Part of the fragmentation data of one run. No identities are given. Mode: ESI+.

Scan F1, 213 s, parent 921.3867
{"Mz": [493.139, 813.640, 470.279, 175.029, 548.978, 663.911, 735.501, 886.258, 845.721, 598.871, 916.691, 549.915, 724.983, 96.072],
 "I": [100, 97, 93, 84, 84, 84, 84, 82, 81, 78, 76, 72, 70, 69]}

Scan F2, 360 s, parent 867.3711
{"Mz": [453.165, 454.170, 455.163, 437.189, 456.171],
 "I": [100, 44, 15, 13, 5]}

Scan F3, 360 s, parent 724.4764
{"Mz": [437.191, 438.197, 400.694, 294.317, 248.151, 142.936, 296.285, 567.866, 363.730, 525.166, 91.052, 296.874, 439.210, 559.794],
 "I": [100, 29, 14, 14, 14, 12, 12, 12, 12, 12, 12, 12, 12, 12]}

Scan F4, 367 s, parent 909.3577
{"Mz": [437.192, 499.160, 438.196, 495.154, 497.150, 500.167, 490.137, 491.131, 493.340, 429.198, 489.129, 494.659, 499.244, 99.918],
 "I": [100, 46, 27, 13, 11, 10, 9, 8, 7, 6, 5, 5, 5, 5]}

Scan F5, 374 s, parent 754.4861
{"Mz": [437.191, 438.197, 184.071, 439.207, 383.229, 352.039, 86.093, 220.015, 255.965, 708.580, 573.846, 719.848, 233.029, 424.967],
 "I": [100, 36, 28, 18, 17, 14, 13, 13, 12, 12, 11, 11, 11, 10]}

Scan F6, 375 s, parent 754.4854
{"Mz": [437.191, 184.072, 438.194, 132.992, 437.277, 185.074, 123.113, 410.282, 454.251, 697.495, 102.047, 136.006, 368.970, 550.124],
 "I": [100, 29, 22, 12, 11, 10, 10, 10, 10, 10, 9, 9, 9, 9]}

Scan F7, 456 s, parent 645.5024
{"Mz": [345.236, 346.240, 347.250, 345.165, 344.225, 184.069, 361.208, 291.232, 467.257, 542.060, 401.288, 319.224, 215.060, 343.078],
 "I": [100, 32, 18, 12, 12, 10, 9, 9, 8, 8, 8, 8, 7, 7]}

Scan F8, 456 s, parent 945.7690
{"Mz": [345.236, 645.500, 346.238, 347.243, 341.215, 640.500, 725.456],
 "I": [100, 12, 12, 9, 6, 6, 4]}

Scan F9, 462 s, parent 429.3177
{"Mz": [429.314, 410.306, 234.896, 202.102, 217.162, 339.220, 161.027, 370.266, 168.078, 206.092, 302.221, 144.079, 253.184, 408.263],
 "I": [100, 40, 16, 16, 16, 16, 14, 14, 14, 14, 14, 14, 14, 14]}

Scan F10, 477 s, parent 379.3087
{"Mz": [379.308, 182.080, 195.088, 135.111, 95.083, 237.107, 249.136, 127.086, 83.890, 145.045, 133.094, 181.085, 184.070, 279.188],
 "I": [100, 32, 21, 14, 13, 12, 12, 12, 12, 11, 11, 10, 10, 10]}

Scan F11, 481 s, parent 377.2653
{"Mz": [182.082, 107.058, 101.066, 107.078, 276.108, 254.134, 162.086, 243.043, 251.158, 264.263, 195.085, 203.181, 146.093, 308.320],
 "I": [100, 73, 66, 55, 55, 50, 49, 49, 47, 46, 45, 45, 44, 41]}

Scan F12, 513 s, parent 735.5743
{"Mz": [379.281, 184.072, 380.285, 381.281, 164.005, 124.996, 565.535, 313.275, 185.079, 379.342, 348.141, 373.352, 593.514, 735.576],
 "I": [100, 61, 33, 12, 8, 7, 6, 6, 5, 5, 5, 5, 5, 4]}

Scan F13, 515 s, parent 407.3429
{"Mz": [407.341, 264.263, 184.071, 265.274, 102.063, 133.084, 371.300, 153.122, 405.332, 392.426, 136.987, 120.088, 242.937, 357.270],
 "I": [100, 77, 62, 23, 15, 14, 13, 12, 12, 11, 11, 10, 10, 10]}

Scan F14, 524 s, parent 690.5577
{"Mz": [184.071, 185.074, 687.438, 186.073, 548.478, 482.764, 382.153, 551.504, 184.113, 175.116, 124.915, 153.130, 86.089, 124.999],
 "I": [100, 28, 16, 10, 9, 8, 8, 7, 7, 7, 7, 7, 6, 6]}

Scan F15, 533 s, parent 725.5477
{"Mz": [685.433, 184.070, 686.438, 666.474, 725.553, 146.978, 544.497, 542.487, 668.494, 667.503, 185.068, 502.489, 687.450, 125.070],
 "I": [100, 79, 45, 22, 21, 19, 16, 15, 15, 14, 12, 11, 11, 11]}

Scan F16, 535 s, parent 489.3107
{"Mz": [489.314, 264.265, 201.054, 356.271, 210.182, 210.090, 98.980, 110.092, 121.088, 307.108, 487.366, 133.085, 184.067, 410.182],
 "I": [100, 14, 13, 13, 12, 12, 12, 12, 11, 11, 11, 10, 10, 10]}

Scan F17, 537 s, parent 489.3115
{"Mz": [489.312, 363.175, 166.079, 487.311, 333.195, 101.065, 396.675, 155.084, 407.421, 184.982, 434.251, 225.917, 308.921, 460.374],
 "I": [100, 17, 16, 16, 15, 15, 14, 14, 14, 13, 13, 13, 13, 13]}

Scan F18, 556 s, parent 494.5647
{"Mz": [494.565, 101.072, 230.134, 224.160, 147.013, 197.941, 170.177, 242.278, 288.914, 105.068, 407.304, 491.349, 135.002, 140.068],
 "I": [100, 6, 6, 6, 5, 5, 4, 4, 4, 4, 4, 4, 4, 4]}

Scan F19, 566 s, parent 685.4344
{"Mz": [685.436, 608.410, 288.137, 548.504, 152.110, 93.068, 144.063, 553.325, 383.315, 153.009, 564.546, 383.253, 405.252, 548.471],
 "I": [100, 10, 9, 8, 7, 7, 7, 7, 7, 7, 6, 6, 6, 6]}

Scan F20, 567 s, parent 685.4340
{"Mz": [685.436, 184.074, 509.368, 411.366, 439.203, 319.220, 183.110, 233.090, 496.266, 127.039, 227.098, 172.036, 120.972, 539.375],
 "I": [100, 23, 15, 15, 15, 14, 14, 14, 14, 13, 13, 13, 13, 13]}

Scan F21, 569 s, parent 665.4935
{"Mz": [665.497, 551.326, 495.263, 265.264, 439.196, 91.047, 496.278, 608.395, 299.050, 523.506, 353.216, 440.194, 177.108, 250.251],
 "I": [100, 59, 33, 23, 17, 15, 15, 15, 15, 15, 14, 14, 13, 12]}

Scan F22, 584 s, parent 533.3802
{"Mz": [495.296, 496.309, 533.373, 494.395, 392.124, 343.212, 284.143, 193.163, 275.098, 281.292, 500.719, 516.119, 224.122, 406.379],
 "I": [100, 44, 34, 18, 16, 15, 15, 14, 14, 14, 14, 14, 13, 13]}

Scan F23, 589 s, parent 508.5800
{"Mz": [508.579, 493.542, 440.274, 468.286, 195.121, 133.081, 228.232, 506.572, 339.143, 385.924, 257.010, 85.096, 256.287, 264.267],
 "I": [100, 16, 13, 12, 11, 11, 11, 11, 10, 10, 9, 9, 9, 9]}

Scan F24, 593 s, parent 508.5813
{"Mz": [508.579, 282.321, 258.280, 162.053, 283.312, 347.186, 377.188, 155.013, 506.565, 311.305, 408.449, 204.134, 464.517, 251.092],
 "I": [100, 20, 17, 15, 15, 15, 15, 14, 13, 12, 12, 12, 12, 12]}

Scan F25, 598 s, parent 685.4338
{"Mz": [685.435, 683.637, 164.083, 339.278, 149.083, 183.207, 273.175, 152.078, 216.126, 414.217, 133.082, 227.143, 327.083, 195.001],
 "I": [100, 8, 7, 7, 7, 7, 6, 6, 6, 6, 6, 6, 6, 6]}

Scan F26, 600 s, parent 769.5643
{"Mz": [184.071, 627.531, 766.544, 625.512, 185.072, 628.530, 164.007, 758.577, 629.557, 709.506, 756.562, 759.565, 711.521, 509.344],
 "I": [100, 35, 28, 21, 19, 19, 15, 12, 10, 10, 10, 9, 9, 9]}

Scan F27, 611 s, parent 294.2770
{"Mz": [294.277, 97.049, 110.057, 126.093, 254.136, 155.067, 180.145, 277.142, 132.053, 148.085, 181.136, 196.083, 153.107, 237.113],
 "I": [100, 24, 23, 16, 14, 13, 13, 13, 12, 11, 11, 11, 10, 10]}

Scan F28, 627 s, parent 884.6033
{"Mz": [884.602, 305.979, 882.467, 306.980, 881.482, 880.461, 165.116, 257.226, 882.510, 272.252, 296.001, 151.001, 834.575, 759.565],
 "I": [100, 19, 15, 14, 14, 10, 9, 8, 8, 8, 8, 8, 8, 8]}

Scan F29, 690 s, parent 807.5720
{"Mz": [184.070, 185.071, 751.519, 301.994, 625.515, 748.499, 627.530, 621.487, 677.527, 739.425, 737.539, 146.978, 635.596, 623.503],
 "I": [100, 17, 16, 13, 12, 12, 11, 10, 10, 10, 10, 10, 10, 10]}

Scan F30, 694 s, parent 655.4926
{"Mz": [655.492, 588.533, 176.118, 89.103, 589.544, 81.070, 393.073, 449.466, 175.951, 590.545, 107.078, 341.292, 382.228, 264.262],
 "I": [100, 60, 22, 20, 20, 19, 18, 18, 17, 17, 16, 16, 16, 16]}

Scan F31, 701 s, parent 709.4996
{"Mz": [641.509, 642.514, 644.540, 101.067, 640.471, 639.269, 164.008, 209.115, 415.227, 551.326, 100.077, 675.664, 90.975, 184.078],
 "I": [100, 22, 20, 15, 14, 14, 13, 13, 13, 13, 12, 12, 12, 12]}

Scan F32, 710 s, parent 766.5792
{"Mz": [766.582, 184.071, 164.006, 120.967, 627.530, 643.518, 698.667, 631.504, 119.098, 109.097, 628.533, 158.963, 123.113, 633.506],
 "I": [100, 53, 37, 33, 32, 29, 29, 28, 24, 24, 23, 23, 23, 23]}

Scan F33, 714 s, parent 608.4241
{"Mz": [608.423, 310.306, 590.626, 554.599, 520.590, 326.309, 152.092, 313.284, 209.961, 606.568, 169.114, 605.561, 589.788, 282.275],
 "I": [100, 21, 19, 18, 18, 15, 14, 14, 14, 14, 13, 13, 12, 12]}

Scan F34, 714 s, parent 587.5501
{"Mz": [587.552, 474.309, 530.376, 475.320, 530.147, 395.264, 531.378, 531.430, 585.629, 273.265, 327.962, 419.254, 418.260, 454.983],
 "I": [100, 28, 25, 20, 16, 15, 14, 14, 14, 14, 13, 13, 13, 12]}

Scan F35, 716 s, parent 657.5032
{"Mz": [657.504, 339.293, 601.521, 162.050, 641.334, 617.496, 654.671, 261.218, 111.114, 123.111, 319.219, 519.253, 141.126, 315.235],
 "I": [100, 12, 10, 9, 9, 9, 9, 8, 8, 8, 8, 8, 8, 8]}

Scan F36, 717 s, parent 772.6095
{"Mz": [184.072, 772.614, 341.310, 627.521, 549.342, 185.074, 279.260, 451.342, 155.104, 183.116, 628.542, 631.495, 576.493, 489.337],
 "I": [100, 57, 26, 26, 15, 15, 15, 15, 14, 14, 14, 14, 13, 13]}

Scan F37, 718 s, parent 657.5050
{"Mz": [657.505, 139.110, 340.287, 339.283, 601.522, 603.549, 283.258, 162.902, 270.194, 522.702, 321.239, 642.704, 113.091, 189.112],
 "I": [100, 18, 18, 14, 13, 11, 10, 10, 10, 10, 10, 9, 9, 9]}

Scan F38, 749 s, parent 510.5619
{"Mz": [508.582, 508.550, 510.564, 284.297, 254.283, 492.552, 282.276, 254.248, 283.287, 256.260, 426.217, 253.992, 98.057, 238.254],
 "I": [100, 56, 35, 17, 16, 15, 14, 13, 13, 11, 11, 11, 10, 10]}

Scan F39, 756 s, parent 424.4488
{"Mz": [424.445, 162.048, 200.198, 88.076, 116.104, 102.089, 195.974, 256.257, 176.064, 258.270, 256.305, 104.004, 422.499, 92.875],
 "I": [100, 18, 16, 13, 12, 12, 11, 11, 11, 11, 11, 10, 10, 10]}

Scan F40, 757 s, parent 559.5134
{"Mz": [559.517, 231.130, 134.997, 542.570, 216.917, 404.065, 536.452, 324.908, 447.380, 497.329, 136.982, 363.079, 541.598, 402.033],
 "I": [100, 20, 17, 17, 16, 16, 16, 16, 15, 15, 15, 15, 15, 14]}

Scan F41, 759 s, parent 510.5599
{"Mz": [508.576, 510.559, 283.315, 254.284, 282.317, 278.928, 257.262, 182.194, 254.248, 464.514, 492.534, 284.283, 252.230, 79.106],
 "I": [100, 58, 17, 17, 14, 13, 13, 13, 12, 12, 12, 11, 11, 11]}

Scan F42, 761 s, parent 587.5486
{"Mz": [587.543, 584.593, 585.468, 188.093, 567.555, 264.315, 267.173, 287.958, 584.624, 282.984, 385.186, 584.674, 266.011, 203.138],
 "I": [100, 17, 14, 14, 14, 14, 13, 13, 13, 13, 12, 11, 11, 11]}

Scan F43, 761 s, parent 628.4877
{"Mz": [560.500, 561.503, 562.506, 313.263, 326.252, 325.926, 211.802, 521.352, 546.202],
 "I": [100, 57, 13, 5, 4, 4, 4, 4, 4]}

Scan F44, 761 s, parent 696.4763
{"Mz": [560.499, 561.503, 562.503, 694.629, 369.355, 561.685, 264.263, 652.586, 176.064, 265.269, 549.198, 185.098, 598.483, 559.725],
 "I": [100, 37, 18, 10, 9, 7, 7, 7, 7, 7, 7, 6, 6, 6]}

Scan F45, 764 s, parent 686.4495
{"Mz": [560.499, 561.504, 562.520, 163.090, 190.023, 599.919, 478.154, 439.355, 264.266, 145.983, 318.203, 561.571, 307.329, 376.666],
 "I": [100, 76, 23, 18, 17, 17, 16, 15, 15, 14, 14, 14, 14, 14]}

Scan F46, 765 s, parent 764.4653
{"Mz": [226.949, 158.961, 184.071, 185.075, 760.500, 109.108, 87.040, 760.599, 177.124, 232.059, 164.001, 230.143, 86.098, 255.162],
 "I": [100, 85, 73, 27, 23, 22, 21, 20, 20, 20, 19, 18, 18, 18]}

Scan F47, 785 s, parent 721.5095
{"Mz": [685.438, 577.516, 666.485, 184.073, 551.330, 542.481, 663.456, 623.496, 605.561, 576.536, 81.069, 561.521, 627.552, 686.443],
 "I": [100, 30, 25, 24, 24, 20, 19, 19, 17, 17, 16, 14, 14, 14]}

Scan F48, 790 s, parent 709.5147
{"Mz": [663.454, 607.390, 551.328, 495.263, 664.453, 608.390, 496.274, 609.396, 164.005, 706.447, 439.201, 185.075, 552.338, 186.073],
 "I": [100, 91, 54, 48, 47, 35, 24, 21, 17, 17, 15, 14, 14, 14]}

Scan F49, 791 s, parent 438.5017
{"Mz": [438.504, 337.192, 156.098, 296.176, 264.117, 176.066, 243.281, 348.924, 346.674, 270.118, 165.109, 380.181, 385.408, 184.066],
 "I": [100, 14, 12, 12, 12, 12, 12, 12, 11, 11, 11, 10, 10, 10]}

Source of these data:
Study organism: Homo sapiens
Mass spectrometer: maXis
Preparation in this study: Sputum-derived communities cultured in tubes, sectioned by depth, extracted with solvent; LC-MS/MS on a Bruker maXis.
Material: sputum culture section
Title: 3D WinCF Tubes
MassIVE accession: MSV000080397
